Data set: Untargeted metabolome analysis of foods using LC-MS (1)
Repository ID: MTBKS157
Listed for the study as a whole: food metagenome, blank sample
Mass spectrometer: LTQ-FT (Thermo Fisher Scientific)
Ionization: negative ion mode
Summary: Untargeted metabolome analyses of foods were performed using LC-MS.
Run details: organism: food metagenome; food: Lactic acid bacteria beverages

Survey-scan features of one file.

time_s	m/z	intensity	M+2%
2984	479.852	4.2e3	-
2984	1314.696	4.1e3	-
2984	560.761	3.8e3	-
2984	539.610	3.7e3	-
2984	841.133	3.6e3	-
2987	1164.621	2.7e4	-
2987	179.056	1.0e4	-
2987	690.496	7.9e3	-
2987	613.775	6.9e3	-
2987	552.402	4.5e3	-
2987	394.571	4.0e3	-
2987	1417.684	3.9e3	-
2987	450.508	3.7e3	-
2989	1166.126	1.5e4	-
2989	690.511	9.9e3	-
2989	613.788	9.1e3	-
2989	1006.562	7.1e3	-
2989	552.410	6.4e3	-
2989	424.935	5.6e3	-
2989	460.346	3.8e3	-
2989	502.191	3.7e3	-
2989	1407.714	3.5e3	-
2992	1000.551	3.8e3	-
2998	1087.582	2.3e4	18
2998	1075.108	2.3e4	-
2998	1052.105	2.1e4	-
2998	613.808	3.9e3	-
3001	1041.505	1.2e4	18
3001	179.056	6.4e3	-
3011	1002.047	1.2e4	-
3011	1235.704	1.0e4	27
3014	889.953	8.5e3	-
3020	225.062	6.6e3	-
3033	1079.110	4.6e3	-
3039	683.413	7.7e3	-
3039	858.473	6.2e3	-
3039	774.910	4.2e3	-
3042	341.109	1.0e4	-
3042	179.056	8.2e3	-
3042	1092.566	6.6e3	20
3042	225.062	6.3e3	-
3055	967.509	5.1e3	-
3062	1255.630	4.5e3	23
3065	993.024	6.8e3	-
3068	1129.099	2.5e4	-
3068	1376.612	3.6e3	-
3072	920.997	1.4e4	-
3072	1376.946	4.4e3	-
3072	1085.584	4.4e3	-
3075	1043.547	1.4e4	-
3075	225.062	6.2e3	-
3085	1477.671	7.0e3	31
3088	428.205	1.2e4	-
3090	613.806	4.2e3	-
3093	1387.726	7.0e3	20
3093	1388.227	5.8e3	-
3101	1278.185	7.6e3	-
3101	1481.821	7.1e3	-
3101	705.333	6.0e3	-
3101	225.061	5.3e3	-
3107	885.957	4.1e3	-
3113	613.798	4.0e3	-
3116	690.505	5.0e3	-
3116	789.143	4.0e3	-
3119	179.056	8.8e3	-
3119	1174.609	8.7e3	-
3119	1188.117	4.3e3	-
3122	690.541	4.8e3	-
3125	1156.574	9.6e3	-
3134	654.325	7.6e3	-
3139	543.281	1.5e4	-
3139	966.488	5.9e3	32
3142	993.508	5.3e3	-
3151	613.825	5.3e3	-
3151	552.445	3.5e3	-
3154	179.056	9.2e3	-
3154	613.836	5.4e3	-
3154	789.212	3.8e3	-
3154	552.454	3.6e3	-
3157	1156.570	1.2e4	15
3157	1129.548	1.1e4	38
3159	690.547	5.5e3	-
3159	613.817	4.6e3	-
3159	1099.600	4.1e3	-
3159	789.193	3.8e3	-
3165	1147.643	1.2e4	-
3165	690.526	4.5e3	-
3165	613.804	4.0e3	-
3168	225.062	5.2e3	-
3171	179.056	6.5e3	-
3194	875.980	1.8e4	-
3200	1004.520	7.0e3	17
3200	225.061	5.5e3	-
3203	179.056	9.1e3	-
3206	1045.538	2.1e4	16
3206	1395.777	2.0e4	-
3206	1413.766	7.6e3	-
3206	1418.711	7.2e3	-
3206	1015.452	5.0e3	-
3206	948.978	4.6e3	-
3206	1397.217	4.5e3	-
3206	690.498	4.0e3	-
3206	613.778	3.6e3	-
3209	1396.714	7.0e3	-
3209	1427.274	4.2e3	-
3209	613.788	4.0e3	-
3209	225.061	3.9e3	-
3212	690.509	4.1e3	-
3217	690.528	4.4e3	-
3217	613.805	4.1e3	-
3226	1208.603	1.1e4	21
3226	179.056	5.7e3	-
3229	648.303	2.3e4	7
3233	321.044	4.7e3	-
3276	351.091	4.0e3	-
3286	225.061	4.1e3	-
3292	1197.599	2.5e4	28
3314	225.062	4.6e3	-
3344	387.114	5.0e3	-
3347	830.426	5.7e3	-
3362	179.056	5.1e3	-
3374	341.109	1.1e4	-
3374	225.062	5.2e3	-
3377	377.070	1.5e4	-
3377	690.524	5.1e3	-
3377	613.798	4.8e3	-
3380	179.056	7.2e3	-
3380	1329.653	6.2e3	32
3380	755.311	6.0e3	-
3380	717.334	5.3e3	-
3380	688.309	4.8e3	-
3380	739.295	4.6e3	-
3380	789.170	3.6e3	-
3382	690.532	5.0e3	-
3382	613.805	4.8e3	-
3388	179.056	4.5e3	-
3391	377.070	2.2e4	-
3415	225.062	4.2e3	-
3442	179.056	5.7e3	-
3454	514.284	8.3e3	-
3475	179.056	4.2e3	-
3490	179.056	5.5e3	-
3506	585.291	1.3e4	-
3533	341.109	1.1e4	-
3539	179.056	5.3e3	-
3551	179.056	5.3e3	-
3561	225.062	3.6e3	-
3573	225.062	3.5e3	-
3659	464.302	1.6e4	3
3659	179.056	4.9e3	-
3674	719.305	5.7e3	32
3729	179.056	4.6e3	-
3733	261.153	5.0e3	-
3742	729.333	1.8e4	8
3742	719.305	4.0e3	28
3828	179.056	4.0e3	-
3865	341.109	1.2e4	-
3886	479.265	4.7e3	-
3886	525.271	4.5e3	-
3911	179.056	3.7e3	-
3972	280.983	3.8e3	-
3975	275.168	5.6e3	-
3984	179.056	3.7e3	-
4006	285.126	4.9e3	-
4036	771.343	1.2e4	10
4091	341.109	1.3e4	-
4110	341.109	1.2e4	-
4119	453.286	4.9e3	-
4119	587.344	4.2e3	-
4122	407.280	8.3e3	-
4169	341.109	1.4e4	-
4236	289.184	8.1e3	5
4261	341.109	1.4e4	-
4360	251.071	8.3e3	-
4360	521.275	7.3e3	-
4360	567.281	3.9e3	-
4366	252.075	1.4e4	-
4369	706.231	5.9e3	62
4375	628.014	2.7e4	60
4375	376.944	4.8e3	-
4380	251.067	1.6e4	-
4380	690.521	1.1e4	-
4380	287.048	9.5e3	-
4380	1381.003	6.7e3	-
4380	251.066	6.4e3	-
4380	394.589	5.2e3	-
4380	1104.812	4.2e3	-
4382	690.510	1.2e4	-
4382	424.935	5.4e3	-
4382	502.198	4.4e3	-
4382	517.347	3.8e3	-
4384	613.789	1.1e4	-
4384	481.136	8.3e3	-
4384	673.225	8.2e3	-
4384	552.412	7.4e3	-
4384	394.583	7.0e3	-
4384	460.346	5.4e3	-
4384	520.718	5.4e3	-
4384	559.453	5.3e3	-
4384	1343.900	5.3e3	-
4384	966.132	5.1e3	-
4384	483.075	5.1e3	-
4386	251.075	1.7e4	-
4386	690.535	1.2e4	-
4386	613.808	1.2e4	-
4386	516.976	1.2e4	-
4386	967.431	1.1e4	-
4386	748.649	1.0e4	-
4386	747.094	9.9e3	-
4386	1127.651	8.7e3	-
4386	552.428	7.3e3	-
4386	518.840	7.2e3	-
4386	644.077	6.2e3	-
4386	480.494	5.1e3	-
4386	520.341	4.7e3	-
4386	561.637	4.6e3	-
4386	460.358	4.3e3	-
4386	1129.423	4.0e3	-
4389	843.104	1.7e4	-
4389	1058.222	1.6e4	-
4389	603.074	1.4e4	-
4389	612.650	1.4e4	-
4389	750.211	1.4e4	-
4389	964.836	1.4e4	-
4389	614.744	1.4e4	-
4389	613.779	1.2e4	-
4389	562.076	1.2e4	-
4389	962.255	1.2e4	-
4389	1124.127	1.2e4	-
4389	1120.625	1.1e4	-
4389	560.325	1.1e4	-
4389	561.199	1.1e4	-
4389	959.687	9.9e3	-
4389	1122.373	9.2e3	-
4389	563.838	8.5e3	-
4389	847.076	8.5e3	-
4389	397.001	7.8e3	-
4389	839.170	7.3e3	-
4389	675.755	7.3e3	-
4389	1125.887	7.2e3	-
4389	353.011	6.6e3	-
4389	846.079	6.6e3	-
4389	615.797	6.4e3	-
4389	631.015	5.7e3	-
4389	482.104	5.4e3	-
4389	482.427	5.3e3	-
4389	920.672	5.3e3	-
4389	809.148	4.8e3	-
4389	841.133	4.7e3	-
4389	185.595	4.7e3	-
4389	516.234	4.5e3	-
4389	519.589	4.5e3	-
4389	564.723	4.4e3	-
4389	648.071	4.2e3	-
4389	481.781	3.5e3	-
4391	517.720	1.2e4	-
4391	613.767	1.0e4	-
4391	251.067	1.0e4	-
4391	789.133	9.3e3	-
4391	552.400	8.6e3	-
4391	552.392	8.0e3	-
4391	394.570	7.7e3	-
4391	424.920	7.4e3	-
4391	518.466	6.3e3	-
4391	674.488	6.3e3	-
4391	460.329	6.2e3	-
4391	479.852	5.4e3	-
4391	671.968	4.9e3	-
4391	562.515	4.7e3	-
4391	289.045	4.4e3	-
4391	502.177	4.4e3	-
4391	450.507	4.3e3	-
4391	840.150	4.2e3	-
4393	562.956	1.6e4	-
4393	690.496	1.4e4	-
4393	519.215	1.2e4	-
4393	677.027	9.6e3	-
4393	297.076	8.8e3	-
4393	610.570	8.4e3	-
4393	845.085	7.3e3	-
4393	424.928	6.8e3	-
4393	1348.938	6.5e3	-
4393	690.483	6.2e3	-
4393	1354.019	6.1e3	-
4393	293.176	5.9e3	-
4393	1104.769	5.6e3	-
4393	483.724	5.6e3	-
4393	789.117	5.5e3	-
4393	751.778	5.5e3	-
4393	460.336	4.9e3	-
4393	1118.880	4.3e3	-
4393	518.093	4.0e3	-
4393	480.173	3.6e3	-
4395	789.149	1.0e4	-
4395	552.404	8.6e3	-
4395	1380.977	7.3e3	-
4395	394.575	7.0e3	-
4395	560.761	5.0e3	-
4395	502.188	4.6e3	-
4395	1104.794	4.4e3	-
4397	613.696	6.7e3	-
4397	586.072	4.6e3	-
4397	613.811	3.8e3	-
4402	330.980	5.5e3	-
4402	690.518	4.8e3	-
4402	387.114	3.9e3	-
4402	552.417	3.9e3	-
4462	252.075	5.1e3	-
4491	303.200	9.6e3	-
4573	447.134	1.5e4	-
4613	341.109	1.3e4	-
4635	357.138	5.4e3	6
4647	251.071	5.4e3	-
4684	269.131	4.6e3	-
4703	341.109	1.2e4	-
4715	401.164	3.5e3	-
4721	291.070	4.6e3	-
4734	341.109	1.1e4	-
4746	317.215	9.0e3	-
4791	341.109	1.2e4	-
4813	380.977	1.3e4	-
4813	341.109	1.1e4	-
4826	341.109	1.2e4	-
4903	341.109	1.1e4	-
4934	341.109	1.1e4	-
4966	341.109	1.1e4	-
5042	784.448	6.0e3	66
5042	490.130	4.1e3	-
5042	492.127	4.0e3	32
5076	341.109	1.2e4	-
5098	357.247	5.8e3	-
5117	784.448	6.5e3	77
5126	341.109	1.0e4	-
5138	341.109	1.1e4	-
5154	295.228	1.1e4	-
5212	271.228	7.4e3	-
5245	430.973	2.5e4	-
5248	494.969	3.8e3	-
5280	243.197	3.7e3	-
5296	341.109	1.1e4	2
5349	407.266	3.8e3	-
5362	386.172	3.7e3	-
5365	385.169	2.2e4	4
5420	331.249	4.6e3	-
5449	341.109	1.0e4	-
5459	359.262	4.3e3	-
5492	359.262	8.0e3	-
5509	341.109	9.7e3	-
5512	313.239	4.1e3	-
5542	257.212	3.8e3	-
5568	341.109	9.2e3	-
5581	341.109	1.0e4	-
5598	325.184	4.1e3	-
5635	325.184	4.2e3	-
5687	544.967	6.6e3	-
5690	339.236	3.7e3	-
5697	784.449	8.9e3	56
5706	341.109	8.6e3	-
5723	299.259	6.1e3	-
5733	784.449	1.4e4	57
5733	490.130	3.5e3	-
5748	271.228	1.0e4	-
5758	339.236	4.0e3	-
5762	271.228	1.1e4	-
5762	341.109	8.6e3	-
5774	830.418	4.1e3	74
5774	490.130	3.8e3	101
5774	550.141	3.7e3	-
5777	784.449	2.5e4	70
5777	690.510	5.1e3	-
5777	613.789	5.0e3	-
5777	748.650	3.8e3	-
5780	690.488	4.5e3	-
5780	798.428	4.3e3	65
5780	613.768	4.2e3	-
5782	804.506	1.9e4	10
5782	1088.797	1.8e4	30
5782	794.477	1.2e4	33
5782	1078.769	1.2e4	48
5782	854.489	6.8e3	-
5782	962.256	5.6e3	-
5782	519.214	5.2e3	-
5782	967.426	4.6e3	-
5782	562.076	4.6e3	-
5782	1120.629	4.2e3	-
5782	516.978	4.1e3	-
5782	789.152	3.9e3	-
5782	560.326	3.9e3	-
5782	1124.127	3.9e3	-
5782	747.097	3.9e3	-
5782	677.024	3.8e3	-
5785	843.104	6.6e3	-
5785	690.498	5.2e3	-
5785	750.209	5.0e3	-
5785	613.778	4.9e3	-
5797	341.109	9.5e3	-
5797	407.266	7.3e3	-
5801	325.184	5.5e3	-
5814	271.228	2.8e4	1
5863	341.109	8.1e3	-
